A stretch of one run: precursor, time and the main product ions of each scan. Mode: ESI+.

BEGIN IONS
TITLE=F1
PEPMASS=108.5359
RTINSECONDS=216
96.0083 999
87.0033 666
104.0156 596
99.9473 245
END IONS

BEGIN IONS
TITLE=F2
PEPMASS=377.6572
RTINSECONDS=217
377.6570 999
368.6518 131
354.1533 55
354.6522 31
346.1530 30
363.1528 28
324.0697 26
296.1220 24
362.1418 24
362.6557 23
318.1367 21
178.8720 20
337.1194 20
317.1213 19
206.0783 18
285.8358 18
280.1019 17
350.6616 17
319.1481 17
216.9415 16
340.3482 16
152.0596 16
END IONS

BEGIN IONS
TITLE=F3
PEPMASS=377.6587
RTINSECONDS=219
377.6579 999
362.6548 101
363.1600 42
368.6593 40
369.1544 40
338.6523 28
236.0613 22
177.0288 22
228.0852 22
271.1010 21
320.1453 20
333.0831 20
330.7654 16
311.1375 15
241.0872 14
283.0349 14
311.1049 14
328.0804 14
189.0565 14
256.1025 14
297.1343 13
354.6637 13
END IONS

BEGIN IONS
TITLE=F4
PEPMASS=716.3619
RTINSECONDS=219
716.3629 999
698.3474 104
369.1757 89
351.1685 79
436.2566 71
282.1433 70
169.1329 69
272.1225 66
482.2624 62
569.3022 56
651.3271 53
126.0553 50
541.3134 50
370.1765 50
464.2504 50
181.0845 49
668.3334 49
357.2155 48
195.1118 46
288.1536 46
157.0952 45
185.0894 45
END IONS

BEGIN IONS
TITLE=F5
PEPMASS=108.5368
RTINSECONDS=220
93.0860 999
96.0078 678
87.0045 464
END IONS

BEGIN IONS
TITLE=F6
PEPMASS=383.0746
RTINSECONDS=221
105.0336 999
383.0782 413
77.0384 126
106.0347 121
337.0922 89
355.1335 87
207.0645 84
208.9157 79
375.2269 76
279.2293 74
319.0685 74
336.0927 74
362.4045 71
198.9274 68
350.1057 68
379.0457 68
227.8430 66
313.0809 66
345.2319 66
221.0809 60
177.0072 58
338.9873 58
END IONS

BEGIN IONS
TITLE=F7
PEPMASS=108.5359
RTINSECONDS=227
96.0107 999
87.0040 978
105.0125 645
99.9479 541
END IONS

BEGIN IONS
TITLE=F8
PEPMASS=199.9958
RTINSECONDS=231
199.9953 999
176.9792 812
176.0117 629
158.0010 277
175.9718 254
194.9795 219
158.9701 205
125.0023 174
158.9551 143
185.0490 134
193.9733 129
174.9781 125
173.1288 116
185.9491 107
191.9392 107
194.0502 103
142.9575 98
149.0341 94
194.9521 94
152.9523 89
156.9586 89
115.9582 71
END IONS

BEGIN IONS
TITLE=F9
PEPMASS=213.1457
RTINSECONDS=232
213.1476 999
133.9778 127
189.0241 120
172.9744 113
142.9827 108
166.9868 105
170.0450 81
185.0166 78
175.0459 71
201.0531 66
208.9907 64
189.0971 59
136.0054 56
204.9320 56
187.1004 54
173.9519 49
168.9727 44
195.9899 44
167.0092 42
193.9436 42
125.9849 37
206.9818 34
END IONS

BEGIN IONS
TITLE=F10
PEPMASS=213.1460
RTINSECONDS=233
213.1460 999
143.9962 171
133.9807 135
172.9668 133
199.9707 55
84.9604 47
120.0283 39
95.0823 38
142.9827 38
185.0271 38
125.9867 37
187.0353 37
117.9980 35
162.0033 35
191.0240 35
138.9824 31
174.0195 28
145.0002 23
209.0491 19
120.1230 18
END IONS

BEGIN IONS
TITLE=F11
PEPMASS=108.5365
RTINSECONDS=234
98.5124 999
96.0074 181
87.0061 111
97.5127 78
101.3393 65
86.0077 60
END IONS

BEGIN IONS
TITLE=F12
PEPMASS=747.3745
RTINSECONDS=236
383.6728 999
384.1751 702
747.3728 586
720.3656 438
732.3765 344
722.3818 241
374.6722 226
384.6821 140
375.1755 127
137.0625 112
305.0809 112
387.6633 110
229.0854 107
609.3239 105
704.3870 105
733.3845 99
321.0623 88
728.4052 88
398.1117 86
369.1764 80
607.0349 80
676.3904 80
END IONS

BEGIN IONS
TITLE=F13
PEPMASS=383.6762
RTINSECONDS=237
383.6765 999
374.6745 87
368.6716 28
370.1788 20
361.1744 20
369.6830 19
369.1702 17
376.6898 17
375.1562 15
284.1002 13
377.1779 11
218.0961 11
130.0648 10
240.0726 10
304.1239 10
360.6694 9
263.1224 9
256.0634 9
339.1722 9
183.0665 9
135.9382 8
232.0969 8
END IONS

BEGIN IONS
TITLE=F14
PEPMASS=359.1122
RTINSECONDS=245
359.1117 999
298.0813 337
326.0759 221
344.0862 183
255.0667 67
277.8927 64
282.0549 64
120.0811 57
329.0759 52
305.0114 49
299.9063 48
320.8419 48
324.7875 46
243.1521 44
131.0440 43
297.9130 43
329.8812 43
111.0796 41
307.8906 41
162.0621 40
276.9492 40
325.9951 40
END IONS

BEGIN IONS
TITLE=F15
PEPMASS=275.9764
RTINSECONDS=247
234.9503 999
252.9645 488
84.9613 145
216.9399 145
233.9657 139
261.9130 116
235.9488 110
274.1461 103
251.9097 100
198.9295 94
212.9278 94
229.9886 91
236.9531 91
273.0817 91
162.0616 84
203.9126 74
216.9712 74
257.9699 74
209.0343 71
256.1472 71
213.9278 68
178.9182 65
END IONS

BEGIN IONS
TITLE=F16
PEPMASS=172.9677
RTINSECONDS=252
150.0142 999
132.0024 452
161.0347 220
133.9814 179
120.9828 139
142.9876 125
84.9545 116
129.0678 103
131.9330 103
113.9622 94
126.9908 94
125.9868 85
98.9736 67
170.0409 63
122.0170 58
167.9529 54
END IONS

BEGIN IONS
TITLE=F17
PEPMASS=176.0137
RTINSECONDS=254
176.0105 999
161.0408 553
162.0555 513
157.0832 459
161.9553 445
170.0335 432
159.9672 351
156.9584 324
149.0527 311
158.0042 311
145.0303 283
158.9740 257
150.0096 176
END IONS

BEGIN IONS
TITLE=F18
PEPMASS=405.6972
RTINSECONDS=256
403.1915 999
403.6919 414
130.0639 147
405.6953 106
404.1952 58
402.6913 41
339.1623 28
131.0686 25
260.1116 23
403.0614 20
354.1776 19
327.1328 17
311.1490 15
340.1598 15
395.6981 15
353.6663 15
394.1965 15
339.6567 15
389.1968 15
324.1234 14
170.0614 14
242.0865 13
END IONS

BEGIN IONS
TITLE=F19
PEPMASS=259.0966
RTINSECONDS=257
259.0993 999
252.9476 362
234.9434 338
205.0511 175
217.0469 157
212.9142 138
229.0459 104
243.0938 92
236.9439 84
241.0871 82
253.9616 82
203.0722 79
238.9380 79
97.9566 75
222.7864 75
217.0695 73
201.0570 71
216.9267 67
254.9363 67
191.8860 63
161.0249 61
202.0259 61
END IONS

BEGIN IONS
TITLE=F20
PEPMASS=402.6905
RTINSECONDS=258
402.6882 999
389.1910 51
130.0693 43
274.1333 32
339.1657 32
229.0871 27
310.6660 25
249.1199 24
253.0921 23
395.3138 23
349.6728 19
196.0767 18
326.6588 18
335.1089 18
359.2569 18
341.1992 17
284.1270 16
345.1615 16
360.1820 16
374.8714 16
340.6718 16
344.1081 16
END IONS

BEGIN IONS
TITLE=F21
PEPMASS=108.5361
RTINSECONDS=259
105.0171 999
86.9997 949
82.9991 799
98.0156 749
96.0090 575
END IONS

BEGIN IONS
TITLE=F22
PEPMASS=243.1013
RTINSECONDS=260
243.1046 999
189.0559 403
131.0479 247
230.9313 210
175.0409 193
226.9269 169
201.0498 144
215.0731 144
182.0558 132
203.0319 132
81.0613 119
195.0832 115
176.0368 103
187.0743 103
190.0570 103
171.0450 99
210.0670 95
133.0633 90
168.9060 90
183.0771 86
188.0489 86
145.0643 78
END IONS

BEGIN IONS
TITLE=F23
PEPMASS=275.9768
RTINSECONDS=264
234.9532 999
252.9625 723
257.9685 541
254.9572 285
216.9696 256
216.9380 207
258.9443 202
194.9094 148
158.9239 143
177.1260 143
202.1033 143
194.9600 133
259.0855 133
230.0904 128
198.9611 123
247.0092 123
263.0204 123
136.0084 118
172.0777 118
255.9928 118
206.9766 113
241.9926 113
END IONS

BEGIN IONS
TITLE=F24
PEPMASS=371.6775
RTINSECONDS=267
371.6752 999
340.6560 128
327.6536 118
349.6540 92
327.1621 80
370.1362 54
357.0349 44
335.6646 43
357.6749 42
220.0977 41
279.2943 35
353.6754 33
329.0883 31
299.1276 30
350.6664 30
227.0663 28
208.0712 27
152.9911 26
314.0575 26
318.0818 26
279.1253 25
341.1564 25
END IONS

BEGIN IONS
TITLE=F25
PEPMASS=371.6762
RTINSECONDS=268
371.6761 999
349.6643 76
327.6551 57
340.6542 35
350.1649 33
326.6626 33
362.6765 31
328.1539 26
233.9385 16
327.1652 15
257.1254 14
239.9151 14
330.2444 14
349.0676 14
339.8778 13
212.1023 12
330.1219 12
343.7925 12
322.1577 12
187.0840 12
299.1328 12
307.3821 12
END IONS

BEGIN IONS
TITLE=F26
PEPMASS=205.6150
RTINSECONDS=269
194.1054 999
203.1109 542
185.0994 334
174.9793 185
193.0584 167
191.0548 158
84.9589 141
161.0865 135
176.1005 132
159.0531 108
141.0548 103
150.0629 103
163.1035 100
143.0283 97
182.0448 97
90.0180 91
170.0432 91
193.7899 85
194.0674 85
129.0753 82
202.0646 76
125.9787 73
END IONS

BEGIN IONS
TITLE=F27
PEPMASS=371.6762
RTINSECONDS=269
371.6755 999
349.6647 129
340.6577 117
362.6724 116
188.0665 103
354.8982 77
120.0816 76
213.1088 74
327.6564 65
299.1427 64
323.3766 58
336.1588 58
328.0709 56
345.2260 56
251.1271 55
350.1440 55
270.1285 54
331.6640 54
341.1529 54
77.0376 51
278.9780 51
300.1551 51
END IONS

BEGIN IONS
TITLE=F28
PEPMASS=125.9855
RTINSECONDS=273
84.9593 999
116.9699 110
102.9726 89
85.9625 73
END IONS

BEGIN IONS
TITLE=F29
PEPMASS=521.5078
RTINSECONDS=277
507.4970 999
498.4926 681
507.9989 175
498.9993 151
519.0040 124
510.0115 122
265.0807 74
516.4995 60
451.4987 58
281.0775 51
509.4849 49
508.5036 38
498.7234 36
229.0831 35
510.4997 35
215.0639 25
438.8371 25
500.9958 24
337.1082 22
410.8320 22
428.8485 22
405.1247 22
END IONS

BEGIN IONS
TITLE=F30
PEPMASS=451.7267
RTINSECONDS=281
451.7256 999
388.8979 82
438.2321 74
381.1889 55
163.0670 52
196.0827 52
315.6696 51
90.9768 48
437.7292 48
330.1783 47
352.6847 44
432.8600 41
311.1403 38
316.1295 38
240.1315 35
251.1469 35
296.1268 35
310.8860 34
344.1731 34
403.1350 34
195.0898 33
436.1143 33
END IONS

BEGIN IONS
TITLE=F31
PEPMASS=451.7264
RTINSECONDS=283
451.7277 999
345.6694 93
402.7016 58
130.0670 51
438.2283 42
437.7303 39
186.0620 36
149.0578 29
390.1498 26
403.2128 25
442.7104 23
438.7349 22
218.1091 22
346.1667 22
410.2034 22
412.2216 21
231.1146 21
367.6815 21
409.6960 21
288.8704 20
338.1079 20
430.8655 20
END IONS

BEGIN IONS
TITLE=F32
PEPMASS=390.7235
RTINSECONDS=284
86.0957 999
256.1427 336
284.1117 218
159.0908 215
276.8550 139
125.0708 133
339.9166 133
143.0825 124
326.8927 115
256.3126 109
319.9091 109
340.1725 106
249.1573 97
352.8632 91
355.2161 91
156.9128 85
299.9067 85
242.1272 82
349.1673 82
153.1040 79
240.1301 76
272.1844 73
END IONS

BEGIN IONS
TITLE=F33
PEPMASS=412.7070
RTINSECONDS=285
410.1990 999
410.6999 361
130.0657 109
412.7051 98
411.2012 90
131.0674 49
409.6970 45
360.6867 42
345.6694 39
396.2020 33
402.7021 26
374.6783 24
370.8816 19
396.7005 19
403.2021 18
411.1523 17
374.1833 15
388.8931 15
402.2157 15
410.0610 15
339.6570 14
274.1276 13
END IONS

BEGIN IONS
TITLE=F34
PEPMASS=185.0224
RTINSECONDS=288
170.0405 999
179.0488 663
161.0347 323
133.9797 298
142.9872 231
182.0505 218
142.0449 164
180.0142 122
162.0029 118
142.9588 109
161.9613 109
84.9587 105
106.9653 92
120.9454 92
170.0915 80
159.1137 76
128.9473 55
129.9428 50
162.9980 50
END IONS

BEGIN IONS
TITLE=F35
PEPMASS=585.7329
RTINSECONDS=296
585.7331 999
491.8114 122
505.2054 113
303.3690 110
452.1657 110
453.0206 110
120.0797 104
366.1499 104
406.9656 104
452.1061 98
515.7399 98
228.0687 95
372.2552 95
520.6894 95
488.3399 92
260.1125 89
372.0827 89
437.8274 89
441.5250 89
566.2034 89
314.0493 86
446.8628 86
END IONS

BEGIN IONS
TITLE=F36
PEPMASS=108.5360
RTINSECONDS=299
98.5107 999
87.0047 345
97.5095 68
94.5119 60
END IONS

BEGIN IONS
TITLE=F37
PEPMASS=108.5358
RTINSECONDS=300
87.0041 999
96.0092 422
99.0154 394
98.0100 324
END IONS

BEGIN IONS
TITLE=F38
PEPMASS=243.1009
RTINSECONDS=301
243.0970 999
189.0543 582
199.0375 210
131.0515 202
203.0690 169
175.0349 161
145.0278 140
139.0094 132
195.0812 128
201.0519 116
222.0187 116
232.0466 116
172.0828 107
183.0246 107
189.1191 107
227.0725 107
189.0303 103
134.0533 91
187.0720 91
229.0789 91
195.0580 87
115.0517 83
END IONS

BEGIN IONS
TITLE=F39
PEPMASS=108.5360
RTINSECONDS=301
87.0045 999
86.0076 371
87.0928 342
95.0264 257
END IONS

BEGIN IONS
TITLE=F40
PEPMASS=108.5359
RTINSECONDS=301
98.5118 999
87.0040 285
96.0076 93
99.0078 79
97.5154 54
END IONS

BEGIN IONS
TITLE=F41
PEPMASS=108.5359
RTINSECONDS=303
96.0088 999
87.0062 623
105.0168 517
87.1082 235
END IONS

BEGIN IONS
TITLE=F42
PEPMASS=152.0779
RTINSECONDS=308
152.0810 999
129.0638 837
150.0827 324
109.0456 315
110.0118 306
132.0367 225
99.0413 189
107.0851 189
105.0023 180
139.0187 171
93.0705 153
128.0109 108
END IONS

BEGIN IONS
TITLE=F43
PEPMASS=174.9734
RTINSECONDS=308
174.9727 999
106.9928 201
148.0779 155
138.9456 146
142.0466 146
165.0210 137
74.9288 132
99.9842 105
122.0173 105
145.0343 100
170.9886 100
156.9732 82
151.9985 68
170.9548 68
163.0782 50
END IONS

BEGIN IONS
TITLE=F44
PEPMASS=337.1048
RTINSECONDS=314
337.1034 999
294.9136 123
330.9222 102
290.8946 85
314.9443 83
312.9229 69
299.9044 62
253.9296 60
303.8838 58
223.1297 54
272.8896 54
163.1503 46
195.0609 46
279.0650 46
296.9138 44
297.9073 44
154.0708 42
229.0812 42
318.9260 42
267.1060 35
333.9527 35
246.0655 25
END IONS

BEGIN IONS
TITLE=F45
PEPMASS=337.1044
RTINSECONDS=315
337.1062 999
312.9264 163
294.9166 99
308.8979 89
314.9337 73
125.9706 69
187.0945 62
111.0357 60
244.9648 60
176.0110 57
290.9302 53
313.2038 53
330.9211 53
164.1502 50
236.9936 50
261.8749 50
297.1621 50
276.9059 48
299.8932 48
105.0692 46
241.0699 46
249.9105 46
END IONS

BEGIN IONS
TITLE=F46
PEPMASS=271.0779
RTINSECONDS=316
251.0425 999
215.0864 596
269.0782 548
262.9171 516
224.0473 500
250.2606 467
88.0745 435
250.0374 435
258.9918 435
191.9471 419
232.0255 419
256.0635 419
233.0343 387
247.1013 387
253.1792 387
181.0834 354
240.7519 354
244.0094 338
204.0361 290
218.0251 290
248.9428 258
259.0734 258
END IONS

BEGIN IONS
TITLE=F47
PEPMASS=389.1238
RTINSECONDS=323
389.1182 999
313.0655 290
331.0821 274
309.0451 185
310.0450 181
344.8859 181
316.0538 137
340.8124 129
358.0686 113
387.3545 113
244.8738 109
327.8854 109
165.0670 105
159.0121 101
159.0452 101
347.9955 101
360.1077 101
368.9251 101
356.0851 97
105.0672 93
237.9756 93
300.0538 93
END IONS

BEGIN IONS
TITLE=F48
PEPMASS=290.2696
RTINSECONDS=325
290.2670 999
251.0692 381
242.2466 267
229.0854 255
220.9335 191
266.0533 191
237.1830 153
133.1003 145
288.3006 145
156.9879 133
179.0816 114
267.0814 114
122.0826 107
239.9179 107
172.0452 99
233.0736 99
170.9613 95
231.9239 95
248.9612 95
284.1754 95
86.0560 92
185.0535 92
END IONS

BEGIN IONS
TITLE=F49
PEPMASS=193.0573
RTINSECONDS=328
161.0371 999
193.0576 696
170.0414 452
179.0447 397
182.0529 303
135.0450 286
184.0576 154
119.0448 132
143.0237 120
153.0925 115
168.0769 115
107.0474 111
170.9362 111
133.0394 107
155.9835 102
128.0193 98
170.9627 98
152.0281 94
99.9861 90
155.0254 90
189.0413 90
169.0473 85
END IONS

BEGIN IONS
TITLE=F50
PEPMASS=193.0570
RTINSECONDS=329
179.0469 999
161.0362 571
152.0281 473
193.0564 424
170.0339 277
190.0651 257
160.9738 167
124.0377 151
182.0515 143
183.0759 135
125.0957 118
162.0269 118
152.0670 110
140.0613 98
167.8625 98
115.0535 94
155.0928 90
95.0502 82
168.9434 82
116.9925 77
154.0771 77
END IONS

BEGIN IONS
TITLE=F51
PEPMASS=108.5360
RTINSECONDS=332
96.0094 999
99.0118 307
95.0139 157
END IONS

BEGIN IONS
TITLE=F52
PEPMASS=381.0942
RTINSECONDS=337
381.0983 999
232.0586 77
259.0979 74
332.8966 70
278.8864 67
311.8951 65
315.6923 65
370.8651 63
143.0283 61
159.0232 59
203.0215 59
239.0673 59
265.2198 59
364.0627 59
304.2320 56
359.8608 56
269.9157 54
286.0470 54
246.0377 52
254.8986 52
378.8610 52
245.0821 50
END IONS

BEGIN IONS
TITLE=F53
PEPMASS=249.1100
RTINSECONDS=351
249.1085 999
234.9861 112
173.9341 97
124.0903 88
243.1406 88
185.0486 85
215.9442 79
166.9558 73
216.0587 73
198.9282 67
230.9328 64
242.0268 64
124.1129 61
207.1338 61
128.0626 52
220.9439 49
END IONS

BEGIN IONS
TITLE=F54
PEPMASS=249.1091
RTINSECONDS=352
249.1087 999
84.9592 96
184.9682 64
200.9465 64
230.0814 58
210.9176 53
207.1092 49
226.9024 49
115.9588 45
212.9569 45
166.9601 43
180.9503 43
237.9267 43
201.8021 39
207.9909 30
233.1198 30
END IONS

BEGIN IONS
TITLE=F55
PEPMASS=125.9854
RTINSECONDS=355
84.9600 999
110.9975 57
101.9848 51
120.9759 51
121.9854 25
END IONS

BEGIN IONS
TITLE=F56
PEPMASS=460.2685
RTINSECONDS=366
119.0837 999
415.2152 572
460.2718 309
135.0835 186
281.1424 151
129.0519 118
91.0513 103
400.8363 88
136.0862 83
229.0847 81
417.2176 77
330.8491 75
308.9978 70
335.8645 70
361.9383 68
424.0949 68
120.0917 66
400.3387 64
350.3673 61
119.1235 57
207.0899 57
356.8113 55
END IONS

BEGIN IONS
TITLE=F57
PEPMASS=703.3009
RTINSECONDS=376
703.2979 999
700.3605 410
699.3499 196
701.3492 155
657.2527 136
482.1877 106
631.2324 103
253.0725 98
404.8236 98
497.1732 98
685.2991 98
590.9407 88
406.1382 82
617.7279 82
483.1748 80
568.1113 80
602.8094 77
481.1801 75
593.1829 75
515.1808 72
498.1693 70
502.1908 70
END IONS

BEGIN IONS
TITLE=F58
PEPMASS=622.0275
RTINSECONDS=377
622.0297 999
104.0403 153
349.9676 111
535.9979 96
241.9416 94
555.0091 94
475.9954 79
374.2999 77
268.9455 74
410.3656 74
297.1082 72
331.9073 72
446.8386 69
410.0421 67
468.9697 64
493.9907 64
526.7482 64
248.9144 62
459.7879 62
491.2083 62
551.8234 62
266.9302 59
END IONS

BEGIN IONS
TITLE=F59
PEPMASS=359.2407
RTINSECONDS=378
359.2413 999
266.0800 146
299.9107 142
231.0870 138
262.9234 131
261.8561 123
278.9091 123
269.9287 116
336.9078 101
313.9803 97
336.9396 90
145.1006 82
250.1293 82
270.0149 82
281.1130 82
311.0807 82
273.8842 79
315.1131 79
318.9298 79
355.8760 79
301.0712 75
308.9054 75
END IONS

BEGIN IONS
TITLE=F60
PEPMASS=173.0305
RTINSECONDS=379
150.0147 999
161.0406 207
131.9965 182
163.9612 123
167.0085 123
88.0164 89
149.9897 79
END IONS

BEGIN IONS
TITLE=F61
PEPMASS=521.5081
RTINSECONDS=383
184.0724 999
507.5000 236
519.3134 170
518.3223 142
516.4951 112
175.9922 89
466.8286 86
490.7701 81
346.8631 76
88.0369 74
401.8523 74
384.9053 71
481.4602 71
468.0698 69
497.9794 69
186.0797 66
244.0748 66
454.8113 66
269.9275 64
343.2498 64
408.2998 64
507.4651 64
END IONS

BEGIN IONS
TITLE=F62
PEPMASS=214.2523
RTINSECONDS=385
214.2550 999
193.0542 728
184.0540 329
143.9947 298
84.9592 249
125.9810 235
162.0008 222
192.9815 191
158.9318 169
173.0463 146
185.0235 146
212.0763 146
182.0538 142
188.0385 133
191.0535 120
200.9316 120
170.0710 111
202.0634 111
170.0468 107
185.0596 102
141.9837 98
188.9696 98
END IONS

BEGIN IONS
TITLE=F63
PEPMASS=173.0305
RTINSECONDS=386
150.0132 999
170.0395 213
148.0245 191
117.0575 135
166.8960 126
141.0415 117
132.0007 104
85.0685 96
125.9877 87
131.9722 87
END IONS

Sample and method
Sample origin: Citrus sinensis
MS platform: maXis 4G
Study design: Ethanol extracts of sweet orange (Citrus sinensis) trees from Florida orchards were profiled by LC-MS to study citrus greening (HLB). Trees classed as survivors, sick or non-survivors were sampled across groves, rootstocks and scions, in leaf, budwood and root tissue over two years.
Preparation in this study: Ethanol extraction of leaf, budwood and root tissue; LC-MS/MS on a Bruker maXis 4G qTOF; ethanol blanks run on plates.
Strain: Parson Brown scion
Genotype: rootstock Sour Orange
Disease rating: 1
Extract: ethanol
Setting: orchard grove
Health: Survivor
Material: Budwood
Title: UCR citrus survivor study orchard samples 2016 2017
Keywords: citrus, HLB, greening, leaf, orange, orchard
